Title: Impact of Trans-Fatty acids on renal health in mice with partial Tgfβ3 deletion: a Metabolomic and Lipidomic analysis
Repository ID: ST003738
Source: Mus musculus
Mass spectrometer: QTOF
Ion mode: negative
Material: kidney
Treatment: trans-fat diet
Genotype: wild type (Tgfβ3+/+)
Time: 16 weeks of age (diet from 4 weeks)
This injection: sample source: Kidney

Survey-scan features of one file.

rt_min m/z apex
19.15 533.021 1.2e3
19.15 756.590 8.6e2
19.16 370.003 1.5e3
19.16 258.916 9.4e2
19.18 839.564 1.3e3
19.18 765.623 1.2e3
19.20 213.015 9.9e2
19.20 160.976 9.3e2
19.21 295.989 9.3e2
19.21 1128.165 8.9e2
19.23 1124.169 1.8e3
19.25 1096.197 1.0e3
19.25 912.940 8.4e2
19.26 926.665 3.1e3
19.26 129.867 1.2e3
19.26 738.661 9.8e2
19.30 294.992 2.5e3
19.33 1114.144 1.8e3
19.33 1092.114 9.7e2
19.35 847.677 1.5e3
19.35 521.991 1.4e3
19.35 449.971 1.2e3
19.35 670.028 1.1e3
19.35 920.650 1.1e3
19.36 878.705 1.1e3
19.36 170.988 8.7e2
19.38 374.955 1.6e3
19.38 381.233 8.5e2
19.40 97.932 9.2e2
19.41 447.974 1.9e3
19.41 175.962 8.8e2
19.43 877.700 1.6e3
19.45 328.956 2.4e3
19.46 1100.146 1.4e3
19.46 122.931 9.9e2
19.46 160.976 9.6e2
19.48 256.935 1.2e3
19.50 913.662 1.4e3
19.50 129.937 9.1e2
19.53 90.905 1.1e3
